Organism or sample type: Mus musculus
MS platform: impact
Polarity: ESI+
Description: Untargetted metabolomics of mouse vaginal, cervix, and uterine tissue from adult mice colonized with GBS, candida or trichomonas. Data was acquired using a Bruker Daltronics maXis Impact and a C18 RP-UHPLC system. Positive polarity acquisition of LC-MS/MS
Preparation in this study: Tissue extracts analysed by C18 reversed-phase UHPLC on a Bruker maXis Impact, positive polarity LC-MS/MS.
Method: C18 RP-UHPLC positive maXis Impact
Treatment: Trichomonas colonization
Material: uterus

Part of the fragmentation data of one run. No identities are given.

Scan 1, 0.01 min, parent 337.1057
221.9314 = 68
242.9067 = 56
258.8972 = 85
260.9164 = 70
266.9526 = 54
272.8881 = 89
276.9065 = 285
277.9097 = 79
279.8873 = 60
290.8989 = 299
294.9167 = 999
295.9173 = 155
296.9180 = 226
297.8949 = 84
299.9033 = 70
308.9072 = 322
309.9060 = 50
310.9045 = 85
312.9301 = 748
313.9276 = 90
314.9248 = 137
331.2168 = 50
337.1012 = 319

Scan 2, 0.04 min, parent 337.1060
254.8790 = 59
258.8949 = 64
269.9251 = 65
272.8856 = 79
276.9082 = 333
277.8801 = 51
278.9116 = 89
290.8979 = 341
291.9093 = 87
294.9188 = 999
295.9160 = 127
296.9222 = 92
297.8973 = 81
298.8989 = 132
299.9056 = 172
308.9094 = 264
312.9286 = 759
313.9310 = 153
314.9254 = 98
317.9351 = 118
331.2155 = 144
337.1068 = 429

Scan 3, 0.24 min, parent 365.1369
90.9770 = 999
96.9219 = 56
158.9649 = 875
164.9326 = 36
169.9879 = 94
186.9151 = 118
204.9277 = 36
226.9513 = 323
266.8934 = 84
365.1358 = 44

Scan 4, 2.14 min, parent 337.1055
258.9012 = 49
269.9218 = 101
272.8932 = 68
276.9071 = 251
277.9057 = 62
286.9030 = 65
290.8986 = 263
291.9033 = 65
293.8921 = 51
294.9197 = 999
295.9202 = 121
296.9160 = 158
297.8805 = 49
299.9078 = 119
306.9083 = 94
308.9068 = 280
309.8904 = 63
310.9146 = 122
312.9286 = 604
313.9260 = 172
314.9266 = 142
317.9372 = 67
326.9174 = 63
331.2202 = 62
337.1071 = 267

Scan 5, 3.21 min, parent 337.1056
102.0943 = 52
136.0614 = 261
148.0599 = 67
202.1115 = 67
204.1230 = 61
258.9024 = 87
272.8866 = 118
276.9082 = 251
277.9089 = 59
290.8987 = 191
294.9196 = 999
295.9193 = 123
296.9174 = 96
297.8983 = 54
299.9005 = 94
300.9120 = 87
308.9070 = 264
309.9091 = 61
310.9146 = 56
312.9296 = 808
313.2071 = 56
313.9268 = 64
314.9286 = 103
317.9336 = 140
331.2145 = 80
337.1065 = 372

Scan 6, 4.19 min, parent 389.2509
269.9206 = 42
270.9155 = 37
290.9042 = 37
292.9032 = 35
299.9001 = 55
300.8965 = 54
318.9039 = 78
320.8935 = 40
329.8903 = 35
332.8773 = 32
336.9173 = 270
343.8870 = 30
346.9012 = 84
350.8815 = 31
364.9155 = 72
366.9066 = 29
368.8893 = 43
370.8802 = 34
382.9172 = 56
387.2406 = 32
389.2525 = 999

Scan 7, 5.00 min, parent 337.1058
116.0704 = 105
125.1058 = 104
142.0869 = 135
154.1343 = 166
166.1356 = 173
226.1569 = 999
227.1598 = 134
254.2079 = 68
272.8895 = 56
276.9087 = 150
290.8986 = 112
294.9210 = 367
295.9190 = 98
296.9146 = 62
297.8967 = 53
299.9009 = 69
306.9098 = 80
308.9101 = 269
309.9111 = 74
312.8977 = 47
312.9308 = 140
314.9257 = 56
331.2183 = 48
337.1097 = 97

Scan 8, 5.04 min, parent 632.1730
155.0716 = 53
573.1568 = 290
574.1699 = 93
575.1667 = 68
603.1682 = 73
603.6819 = 107
604.1730 = 53
630.1718 = 54
632.1716 = 999

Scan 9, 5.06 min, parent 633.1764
518.1458 = 140
531.1507 = 115
566.7790 = 75
571.1548 = 79
573.1623 = 347
574.1635 = 171
590.1664 = 149
591.1716 = 178
603.1671 = 116
604.1712 = 201
604.6774 = 104
633.1756 = 999

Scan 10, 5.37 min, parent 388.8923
229.1131 = 999
230.1163 = 476
318.9016 = 390
329.8880 = 542
330.3914 = 603
336.9122 = 786
359.8715 = 603
364.9096 = 750
368.8697 = 492
370.8842 = 431

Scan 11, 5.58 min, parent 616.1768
498.1511 = 14
543.1470 = 6
555.1701 = 20
556.1694 = 7
557.1638 = 266
558.1671 = 102
559.1703 = 23
614.1808 = 77
616.1772 = 999

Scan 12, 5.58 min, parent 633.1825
184.0755 = 120
499.1543 = 42
500.1313 = 47
501.1273 = 49
518.1439 = 118
531.1447 = 57
544.1552 = 45
546.1349 = 44
557.1678 = 89
558.1499 = 68
560.1488 = 55
571.1746 = 50
573.1572 = 150
574.1616 = 132
588.1813 = 117
590.1655 = 104
591.1767 = 68
594.6631 = 53
603.1829 = 66
603.6758 = 85
604.1733 = 136
604.6780 = 42
614.1780 = 53
616.1779 = 724
617.1805 = 259
618.1829 = 67
619.1708 = 72
624.1713 = 50
624.6828 = 78
630.1511 = 87
631.1630 = 53
633.1815 = 999

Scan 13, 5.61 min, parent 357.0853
97.9677 = 606
115.9760 = 337
133.9890 = 296
152.0002 = 99
262.9184 = 312
297.9009 = 107
299.8999 = 168
308.9105 = 99
316.0708 = 150
325.0749 = 459
328.0721 = 124
329.0589 = 137
334.0798 = 106
335.0821 = 100
336.0667 = 140
337.0724 = 999
346.0806 = 364

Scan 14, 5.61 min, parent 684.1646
498.1494 = 59
499.1562 = 27
519.1447 = 31
521.1407 = 483
522.1439 = 208
523.1493 = 42
535.1539 = 23
539.1527 = 77
540.1569 = 24
550.1786 = 36
551.1824 = 28
579.1473 = 68
580.1497 = 29
592.1774 = 36
593.1675 = 31
594.1698 = 479
595.1743 = 218
596.1752 = 37
612.1816 = 105
613.1841 = 56
616.1797 = 36
638.1544 = 59
639.1615 = 34
654.1770 = 77
655.1791 = 21
656.1699 = 999
657.1729 = 432
658.1770 = 96

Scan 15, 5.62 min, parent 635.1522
557.1617 = 113
558.1663 = 50
573.1642 = 28
604.1576 = 26
614.1828 = 55
615.1816 = 21
616.1774 = 999
617.1802 = 416
618.1837 = 97
628.1490 = 40
631.1312 = 25
632.1727 = 93
633.1763 = 150
635.1489 = 56

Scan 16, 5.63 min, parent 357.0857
97.9679 = 374
115.9772 = 222
133.9872 = 378
148.0011 = 56
151.9999 = 69
262.9197 = 175
269.9240 = 66
299.9084 = 55
316.0725 = 112
320.0590 = 59
323.0617 = 58
325.0750 = 102
329.0604 = 202
334.0828 = 107
336.0719 = 76
337.0736 = 999
338.0817 = 67
346.0781 = 137

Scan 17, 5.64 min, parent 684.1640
498.1524 = 56
499.1512 = 29
519.1474 = 37
521.1420 = 501
522.1443 = 175
523.1435 = 43
539.1510 = 88
540.1531 = 31
550.1748 = 36
579.1454 = 70
580.1552 = 23
592.1741 = 32
593.1652 = 27
594.1702 = 502
595.1730 = 194
596.1757 = 50
612.1786 = 120
613.1845 = 47
616.1767 = 33
638.1600 = 66
639.1652 = 32
654.1757 = 70
656.1694 = 999
657.1732 = 398
658.1743 = 91

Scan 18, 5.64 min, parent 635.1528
557.1639 = 143
558.1679 = 45
591.1664 = 22
604.1453 = 30
614.1819 = 68
615.1805 = 38
616.1777 = 999
617.1802 = 466
618.1844 = 92
619.1875 = 22
632.1719 = 66
633.1795 = 85
635.1542 = 81

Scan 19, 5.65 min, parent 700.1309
628.1472 = 24
631.1303 = 23
632.1717 = 20
644.0110 = 21
646.1539 = 39
654.1252 = 66
655.1251 = 28
660.1736 = 21
663.1299 = 106
663.6310 = 55
664.1320 = 30
670.1379 = 59
671.1414 = 46
672.1350 = 999
673.1389 = 450
674.1436 = 109
675.1407 = 24
676.1277 = 21
686.1431 = 23
688.1536 = 70
689.1545 = 36
690.1458 = 843
691.1483 = 369
692.1486 = 76

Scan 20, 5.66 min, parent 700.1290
604.1456 = 39
627.1383 = 23
628.1418 = 22
631.1346 = 29
632.1317 = 26
632.1705 = 22
644.0068 = 24
646.1550 = 26
647.1548 = 32
654.1219 = 75
655.1243 = 28
660.1292 = 24
663.1304 = 76
663.6345 = 94
664.1429 = 35
670.1374 = 87
671.1464 = 39
672.1352 = 999
673.1393 = 449
674.1396 = 95
675.1411 = 25
686.1412 = 27
688.1531 = 67
689.1500 = 31
690.1445 = 971
691.1497 = 402
692.1495 = 93

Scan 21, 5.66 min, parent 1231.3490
498.1504 = 31
571.1790 = 211
572.1824 = 69
597.1595 = 31
613.1761 = 63
614.1771 = 34
615.1694 = 999
616.1741 = 513
617.1769 = 139
618.1801 = 31
1229.3497 = 68
1231.3486 = 543

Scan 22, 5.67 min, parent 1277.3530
498.1525 = 21
571.1802 = 163
572.1819 = 72
597.1588 = 30
613.1765 = 58
614.1768 = 33
615.1696 = 999
616.1737 = 476
617.1765 = 131
618.1815 = 22
1229.3527 = 86
1230.3568 = 85
1231.3483 = 765
1232.3521 = 608
1233.3545 = 261
1234.3593 = 60

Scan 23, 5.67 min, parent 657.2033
557.1641 = 107
558.1671 = 39
614.1805 = 67
615.1848 = 27
616.1772 = 999
617.1801 = 443
618.1837 = 76

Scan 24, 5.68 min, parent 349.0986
97.9684 = 634
115.9786 = 505
129.9921 = 105
133.9900 = 306
308.0779 = 104
309.0648 = 121
311.9560 = 109
323.0561 = 133
325.0733 = 236
326.0775 = 108
328.0738 = 149
329.0607 = 173
330.0660 = 180
337.0723 = 999

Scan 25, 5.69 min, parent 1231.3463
498.1502 = 35
571.1793 = 202
572.1832 = 80
597.1602 = 31
613.1725 = 67
614.1775 = 36
615.1693 = 999
616.1733 = 475
617.1775 = 134
618.1796 = 27
1229.3545 = 59
1231.3477 = 483

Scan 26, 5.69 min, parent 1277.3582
498.1487 = 22
569.1797 = 20
571.1802 = 194
572.1835 = 71
597.1561 = 25
613.1742 = 66
614.1783 = 32
615.1697 = 999
616.1722 = 487
617.1774 = 131
618.1794 = 24
1213.3352 = 24
1229.3529 = 93
1230.3556 = 81
1231.3481 = 769
1232.3505 = 572
1233.3545 = 247
1234.3599 = 57

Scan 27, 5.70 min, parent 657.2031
557.1641 = 109
558.1668 = 40
614.1812 = 74
615.1846 = 27
616.1771 = 999
617.1801 = 442
618.1826 = 84

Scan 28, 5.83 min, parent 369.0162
97.9683 = 333
115.9776 = 188
133.9881 = 163
149.0166 = 93
152.0025 = 87
193.9469 = 85
325.0787 = 312
328.0672 = 76
329.0622 = 200
332.0771 = 90
336.0744 = 76
336.8785 = 102
337.0755 = 999
346.0761 = 220

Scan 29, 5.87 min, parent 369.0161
58.9612 = 144
97.9674 = 298
115.9773 = 234
133.9901 = 253
193.9499 = 145
316.0674 = 103
325.0714 = 263
328.0686 = 108
329.0606 = 230
329.8918 = 169
337.0731 = 999
338.0673 = 134
346.0794 = 437

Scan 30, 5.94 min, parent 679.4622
184.0745 = 61
428.8379 = 30
521.1367 = 61
594.1724 = 62
616.1745 = 123
617.1837 = 69
656.1682 = 94
679.4606 = 999

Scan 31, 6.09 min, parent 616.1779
255.2320 = 22
256.2359 = 8
448.2121 = 8
498.1513 = 13
540.0074 = 19
543.1426 = 8
555.1702 = 26
556.1706 = 7
557.1642 = 335
558.1675 = 132
559.1723 = 34
572.1505 = 32
573.1588 = 12
614.1801 = 73
616.1776 = 999

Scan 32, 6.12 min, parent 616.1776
255.2335 = 16
393.9730 = 10
475.9935 = 8
498.1509 = 13
539.9998 = 23
555.1725 = 26
556.1799 = 8
557.0747 = 12
557.1642 = 316
558.0178 = 9
558.1658 = 120
559.1730 = 16
572.1497 = 22
573.1594 = 13
586.1720 = 7
614.1795 = 74
616.1780 = 999

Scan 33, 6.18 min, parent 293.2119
121.0664 = 62
124.9986 = 77
136.9304 = 403
154.9429 = 282
162.9487 = 67
165.1295 = 55
172.9535 = 258
176.9402 = 68
184.0769 = 190
190.9641 = 256
192.9599 = 60
194.9505 = 78
198.9719 = 56
210.9714 = 118
216.9780 = 90
228.9789 = 288
240.0976 = 65
248.9445 = 57
250.9445 = 60
269.9262 = 104
293.2137 = 999

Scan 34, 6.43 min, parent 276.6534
104.1075 = 871
112.9923 = 389
124.9998 = 129
131.0021 = 350
139.0309 = 222
149.0106 = 232
154.9424 = 426
170.9604 = 98
172.9517 = 248
174.9867 = 151
180.9575 = 393
184.0740 = 999
190.9651 = 406
194.9079 = 120
198.9266 = 126
198.9692 = 360
210.9702 = 144
216.9422 = 136
216.9794 = 369
228.9798 = 360
234.9513 = 945
239.9343 = 106
244.0286 = 105
248.9389 = 98
252.9645 = 179
266.9565 = 129
274.2726 = 95

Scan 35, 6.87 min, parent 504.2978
102.0917 = 103
283.2639 = 999
284.2678 = 225
285.2712 = 27
380.3137 = 57
381.3146 = 22
504.2965 = 249

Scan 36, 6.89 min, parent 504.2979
102.0919 = 131
142.0848 = 23
283.2643 = 999
284.2687 = 212
380.3157 = 94
381.3208 = 25
504.2967 = 305

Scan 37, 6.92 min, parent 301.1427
85.1009 = 62
86.0965 = 45
95.0843 = 58
102.0916 = 49
109.9919 = 50
125.0014 = 58
128.0013 = 60
136.9314 = 149
146.0123 = 83
146.0479 = 78
146.1178 = 63
154.9436 = 252
156.0335 = 100
158.0496 = 272
164.0608 = 151
172.9511 = 218
174.0443 = 394
176.0600 = 999
177.0648 = 63
182.0710 = 36
184.0740 = 187
190.9625 = 151
192.0547 = 205
194.0712 = 859
195.0695 = 43
210.9674 = 77
212.9209 = 57
216.9806 = 71
228.9787 = 121
230.9322 = 41
240.1042 = 41
246.9890 = 76
248.9434 = 85
266.9487 = 48
275.1521 = 50
293.1678 = 58

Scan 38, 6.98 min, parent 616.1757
86.0963 = 49
184.0742 = 683
393.9724 = 48
477.9917 = 34
487.2813 = 45
540.0054 = 65
546.3514 = 37
557.1686 = 349
558.1649 = 128
559.1681 = 34
614.1864 = 41
616.1776 = 999

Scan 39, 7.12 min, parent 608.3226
86.0990 = 60
104.1074 = 651
105.1113 = 58
184.0740 = 786
216.9787 = 61
240.0981 = 56
258.0397 = 50
447.2146 = 81
465.2252 = 64
477.2241 = 95
495.2376 = 129
503.2420 = 91
506.2926 = 348
507.2954 = 73
530.3043 = 59
562.3143 = 157
563.3173 = 66
564.3319 = 62
605.3447 = 55
605.4255 = 999
606.4202 = 446
608.3267 = 277

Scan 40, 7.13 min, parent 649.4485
184.0741 = 711
185.0765 = 53
619.1573 = 22
633.1790 = 29
646.4125 = 29
647.1965 = 32
647.6929 = 25
649.4507 = 999
